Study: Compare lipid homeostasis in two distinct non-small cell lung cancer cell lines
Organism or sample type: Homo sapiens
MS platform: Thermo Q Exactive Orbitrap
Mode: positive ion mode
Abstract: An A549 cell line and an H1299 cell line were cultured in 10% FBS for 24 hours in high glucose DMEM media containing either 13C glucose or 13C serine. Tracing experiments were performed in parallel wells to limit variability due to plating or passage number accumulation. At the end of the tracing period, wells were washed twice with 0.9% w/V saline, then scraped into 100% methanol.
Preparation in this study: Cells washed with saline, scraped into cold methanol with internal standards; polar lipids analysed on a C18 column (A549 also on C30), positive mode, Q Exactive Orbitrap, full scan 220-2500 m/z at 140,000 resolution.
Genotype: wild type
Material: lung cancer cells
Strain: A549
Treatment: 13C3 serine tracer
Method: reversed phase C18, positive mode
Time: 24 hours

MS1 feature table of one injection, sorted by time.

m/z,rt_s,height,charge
734.4718,676,4.7e5,-
863.6900,676,4.5e5,-
900.5629,676,4.0e5,-
945.5424,676,4.0e5,-
856.5065,676,3.2e5,-
832.5075,676,3.0e5,-
877.5764,676,2.7e5,-
826.5341,676,2.4e6,1
957.5429,676,2.0e6,1
642.5527,676,1.5e6,-
923.5608,676,1.3e6,1
498.3835,676,1.2e6,-
1265.8450,676,1.1e6,1
656.2977,676,9.1e5,-
810.4759,676,7.9e5,-
381.2968,676,6.9e5,-
511.3966,676,6.7e5,-
682.4802,676,6.0e5,1
961.5377,676,4.8e5,2
821.5701,676,3.7e5,-
994.5120,676,3.4e5,2
370.3541,676,3.0e5,-
641.4786,676,2.9e5,-
951.5295,676,2.7e5,-
902.8879,676,2.4e5,-
745.5851,676,2.3e5,-
301.2108,676,1.9e5,-
274.0915,677,9.7e5,-
1287.8267,677,7.8e5,1
901.5784,677,7.5e5,-
983.5206,677,6.9e5,2
367.3351,677,6.8e5,-
798.4778,677,4.2e5,-
632.6332,677,3.8e5,-
812.6964,677,3.8e5,-
1485.9232,677,3.2e5,-
1468.9219,677,3.2e5,-
884.5242,677,3.1e5,-
261.0874,677,2.9e5,-
532.4638,677,2.6e5,-
613.5540,678,1.6e6,1
368.3878,678,8.2e5,-
554.5132,678,7.8e5,1
895.5657,678,6.8e5,-
873.5837,678,6.3e5,-
863.5479,678,4.2e5,-
713.5550,678,3.7e5,-
744.5452,678,3.3e5,-
677.4955,678,2.6e5,-
355.2833,679,1.3e6,-
521.3802,679,8.6e5,-
564.4280,679,7.9e5,-
789.5844,679,6.2e5,-
327.2518,679,5.0e5,-
991.5015,679,4.2e5,-
798.5234,679,3.9e5,-
307.2111,679,3.3e5,-
691.5738,680,2.0e6,1
679.5658,680,1.5e6,1
583.3234,680,1.2e6,1
500.4376,680,9.1e5,-
927.5305,680,9.0e5,1
829.5485,680,7.8e5,-
1456.8872,680,7.5e5,1
658.4787,680,6.4e5,-
605.3063,680,5.2e5,-
762.5016,681,1.1e6,-
1067.6727,681,6.2e5,-
829.6784,681,5.3e5,-
494.5649,681,3.1e5,-
688.5266,682,1.3e6,1
1421.1034,682,1.3e6,-
1423.1107,682,1.3e6,-
1434.1079,682,1.2e6,1
1459.1154,682,8.7e5,1
777.5439,682,8.5e5,-
1615.1315,682,7.7e5,1
237.0785,682,3.0e5,-
882.6054,682,1.8e6,1
726.0569,682,1.1e6,-
721.5456,682,1.1e6,-
723.0480,682,7.9e5,2
878.5675,682,7.4e5,1
666.4821,682,6.5e5,-
372.2667,682,6.3e5,-
633.5607,682,6.0e5,-
823.5241,682,5.0e5,-
275.6102,682,3.2e5,-
776.5780,683,2.1e6,1
371.2636,683,1.3e6,2
783.5143,683,1.1e6,-
1076.8372,683,1.1e6,2
1483.1169,683,9.2e5,1
762.6223,683,8.6e5,-
712.5243,683,6.9e5,-
646.4785,683,5.8e5,-
276.8422,683,4.1e5,-
932.6220,684,2.5e6,1
743.5363,684,1.7e6,-
661.5258,684,1.5e6,-
520.5075,684,1.1e6,1
776.5426,684,1.0e6,-
959.5587,684,1.0e6,1
522.5148,684,8.5e5,-
700.5734,685,2.4e6,1
1433.0953,685,2.4e6,-
684.5675,685,2.0e6,-
722.5505,685,1.8e6,1
702.5815,685,1.4e6,-
801.5374,685,1.3e6,-
724.5604,685,8.8e5,-
366.1385,685,7.6e5,-
593.5494,685,4.3e5,-
1409.0998,686,2.6e6,1
1432.0840,686,1.5e6,-
502.2918,686,1.1e6,-
999.2875,686,9.7e5,-
727.0357,686,8.9e5,-
600.5186,686,5.9e5,-
796.5472,686,4.8e5,-
692.5511,686,4.7e5,-
779.6232,687,1.4e6,-
772.5464,687,1.4e6,1
799.5447,687,1.2e6,-
1487.0874,687,1.1e6,1
998.2876,687,9.2e5,-
804.5030,687,4.6e5,-
729.0205,688,2.6e6,-
531.3133,688,1.7e6,1
548.3400,688,1.2e6,1
1081.2822,688,1.1e6,1
702.5079,688,9.5e5,-
723.4355,688,7.1e5,2
1462.0779,688,6.8e5,1
1219.8013,688,5.0e5,-
1131.7888,688,4.6e5,-
273.2327,688,3.5e5,-
786.4769,688,2.7e6,1
1462.8749,688,2.2e6,1
681.5763,688,2.2e6,1
720.9495,688,2.2e6,2
760.4887,688,2.1e6,1
513.3027,688,1.6e6,1
664.4886,688,1.3e6,-
852.5517,688,1.3e6,1
731.9414,688,1.1e6,-
743.9372,688,1.0e6,-
732.9426,688,9.8e5,2
665.4936,688,9.5e5,-
686.5582,688,9.2e5,-
711.9445,688,8.0e5,2
892.5248,688,6.3e5,-
385.3453,688,5.4e5,-
225.0599,688,5.1e5,-
360.3616,688,3.7e5,-
441.2968,688,3.4e5,-
1440.8934,689,2.4e6,1
903.5935,689,1.8e6,1
1482.9019,689,1.3e6,1
920.6205,689,8.4e5,-
666.4959,689,8.0e5,-
1071.6385,689,5.6e5,-
467.4088,689,5.1e5,-
1504.8831,689,4.9e5,-
553.2955,689,4.8e5,-
743.4340,689,4.7e5,-
597.4869,689,4.7e5,-
724.9517,690,2.0e6,2
274.0914,690,1.9e6,-
744.9464,690,1.7e6,2
738.5407,690,1.4e6,-
1237.8128,690,1.2e6,1
863.5493,690,1.1e6,1
720.4941,690,1.1e6,1
760.6282,690,1.1e6,-
676.5256,690,1.0e6,1
792.6683,690,9.4e5,-
704.5235,690,8.6e5,-
735.9397,690,8.4e5,-
819.2865,690,8.4e5,-
726.5063,690,8.3e5,-
722.9339,690,7.5e5,-
204.0863,690,7.1e5,-
946.7199,690,6.9e5,-
804.6052,690,6.9e5,1
954.7221,690,5.8e5,-
862.5386,690,5.7e5,-
1259.7962,690,5.2e5,-
724.6034,690,5.1e5,-
784.6625,690,4.7e5,-
936.5629,690,4.6e5,-
663.4518,690,4.0e5,-
580.5319,690,4.0e5,-
786.6713,690,3.9e5,-
891.5944,691,2.0e6,1
834.5234,691,1.7e6,-
292.1021,691,1.3e6,-
736.4427,691,1.3e6,2
755.9389,691,1.3e6,2
1175.8119,691,1.3e6,1
1245.8179,691,9.0e5,1
1266.8386,691,8.0e5,-
1157.8044,691,7.7e5,-
368.3876,691,7.6e5,-
810.6788,691,6.9e5,-
630.6177,691,6.9e5,-
1450.9066,691,6.5e5,-
770.6135,691,5.6e5,-
699.6405,691,5.2e5,-
381.2965,691,4.0e5,-
409.3819,691,3.2e5,-
728.2611,692,2.6e6,1
834.5832,692,2.4e6,1
1263.8298,692,1.8e6,1
624.2755,692,1.4e6,-
340.0039,692,1.0e6,-
684.5394,692,8.5e5,1
860.5376,692,7.0e5,-
802.5962,692,6.7e5,-
267.2675,692,5.9e5,-
1159.8085,692,5.7e5,-
632.6246,692,5.5e5,-
279.1583,692,2.7e5,-
678.5413,693,2.2e6,1
457.3880,693,1.8e6,-
880.5831,693,1.3e6,-
718.4783,693,1.1e6,-
797.5814,693,9.5e5,-
640.5867,693,8.7e5,-
726.4573,693,8.5e5,-
224.0625,693,7.3e5,-
974.7420,693,6.2e5,-
625.5507,693,1.7e6,-
972.7334,693,1.1e6,-
239.1054,693,8.5e5,-
838.5395,694,2.4e6,-
1438.0764,694,1.5e6,-
740.5543,694,1.4e6,1
822.5241,694,9.0e5,-
536.1641,694,8.5e5,-
803.6008,694,6.0e5,-
918.5411,695,1.4e6,1
1547.0897,695,8.5e5,-
1097.6559,695,5.0e5,-
518.4918,696,1.1e6,-
792.6050,697,2.1e6,-
714.5037,697,2.0e6,1
283.0473,697,9.3e5,-
831.5246,697,8.9e5,-
1423.0542,697,8.7e5,-
1525.1078,697,6.9e5,1
747.5162,697,4.1e5,-
716.5572,698,2.4e6,1
549.4869,698,2.3e6,1
492.4253,698,2.1e6,-
1459.1152,698,2.0e6,1
1107.3268,698,1.3e6,2
619.5655,698,1.0e6,-
1445.0369,698,7.2e5,1
572.4877,698,7.1e5,-
713.6545,698,6.6e5,-
741.0519,698,1.8e6,-
751.5269,698,1.1e6,-
385.7528,698,8.5e5,-
1422.0499,698,5.9e5,-
546.4860,698,4.4e5,-
752.5234,699,2.4e6,-
1486.5837,699,1.5e6,1
702.5409,699,1.4e6,-
1096.6524,699,1.1e6,-
245.1557,699,8.5e5,-
1453.1006,699,7.4e5,-
472.4062,699,6.8e5,-
244.1896,699,4.0e5,-
843.5826,700,2.6e6,-
737.5655,700,1.3e6,-
808.6592,700,6.9e5,-
341.3041,700,6.6e5,-
245.1611,700,2.9e5,-
739.5711,701,1.8e6,1
839.5114,701,1.4e6,-
746.5115,701,1.1e6,-
1569.0757,701,1.0e6,-
830.5196,701,7.4e5,-
1548.0993,701,7.3e5,-
590.5101,701,6.6e5,-
1158.3193,702,9.1e5,-
531.5468,702,7.8e5,-
703.5464,702,6.6e5,-
600.5186,702,4.9e5,-
227.0215,702,3.2e5,-
768.0427,703,2.7e6,-
658.5245,703,2.3e6,-
1133.3155,703,1.8e6,2
1560.0983,703,1.3e6,1
298.0812,703,1.1e6,-
844.5264,703,5.1e5,-
497.3809,703,2.1e6,-
910.5504,703,1.5e6,-
844.5862,703,1.2e6,-
865.6132,703,1.0e6,-
662.3944,703,7.6e5,-
1518.0500,703,6.6e5,1
1454.9103,703,6.4e5,1
673.5499,703,5.1e5,-
939.5925,704,2.5e6,1
917.6115,704,2.2e6,1
1146.3220,704,1.1e6,2
934.6377,704,1.0e6,-
476.4014,704,1.0e6,-
1496.0654,704,9.4e5,1
645.5793,704,8.5e5,-
700.5713,704,5.9e5,-
945.5588,704,5.9e5,-
805.0513,704,5.4e5,-
268.9977,704,3.9e5,-
704.5559,705,1.9e6,-
623.5018,705,1.3e6,1
661.3903,705,9.8e5,-
1586.1128,705,9.3e5,1
824.5372,705,6.7e5,-
1570.0788,705,6.7e5,-
735.6346,705,5.9e5,-
543.4760,705,3.8e5,-
538.2867,705,3.2e5,-
780.0434,706,1.2e6,-
693.6853,706,1.1e6,-
1502.1141,706,9.9e5,-
862.5088,706,8.8e5,1
1158.8232,706,8.1e5,1
1536.0962,706,7.9e5,1
398.7606,706,4.6e5,-
1123.6697,706,4.3e5,-
796.5234,707,2.6e6,1
713.6542,707,2.5e6,1
1562.1112,707,1.9e6,1
1478.1154,707,1.9e6,1
1498.0807,707,1.6e6,1
1171.3289,707,1.0e6,2
672.4942,707,1.0e6,-
1474.0873,707,1.0e6,1
766.4742,707,9.2e5,1
1183.3307,707,8.7e5,2
1184.8346,707,8.0e5,-
1543.0510,707,5.0e5,-
482.2644,707,4.6e5,-
313.2724,707,3.8e5,-
204.8524,707,3.7e5,-
360.1487,707,3.5e5,-
831.6571,708,2.1e6,1
855.6569,708,1.7e6,1
1520.0621,708,1.6e6,1
820.5239,708,1.6e6,1
581.4917,708,1.3e6,1
1544.0627,708,1.1e6,1
752.5588,708,9.5e5,1
944.5564,708,7.7e5,-
419.3141,708,7.1e5,-
366.1079,708,7.0e5,-
1195.8336,708,6.8e5,-
222.3497,708,4.8e5,-
678.5044,708,4.8e5,-
1480.0594,708,4.5e5,-
364.2563,708,3.9e5,-
221.5569,708,3.2e5,-
841.6170,709,1.7e6,1
781.0522,709,1.7e6,-
793.0514,709,1.5e6,-
864.5595,709,9.1e5,-
1159.3296,709,8.3e5,2
1594.0794,709,4.8e5,-
712.5225,709,2.5e6,1
648.4949,709,1.3e6,-
677.5811,709,8.1e5,-
785.4869,709,7.7e5,-
1263.8271,709,4.5e5,-
1506.9009,710,2.4e6,1
633.5798,710,2.4e6,1
835.5926,710,2.3e6,-
882.6003,710,2.0e6,1
744.9474,710,1.4e6,2
753.9541,710,1.0e6,-
1590.1429,710,9.9e5,1
764.9444,710,9.4e5,2
733.9571,710,9.1e5,2
1072.3055,710,6.6e5,1
724.6035,710,5.4e5,-
686.5115,710,5.1e5,-
728.5568,710,4.5e5,-
655.3177,711,2.4e6,1
838.5066,711,1.7e6,-
1036.9948,711,1.6e6,1
662.4986,711,9.4e5,1
840.5114,711,8.8e5,-
816.9955,711,8.2e5,-
915.5903,711,6.6e5,-
660.6133,711,6.5e5,-
712.6427,711,6.3e5,-
1281.8378,711,6.1e5,-
369.3828,711,5.0e5,-
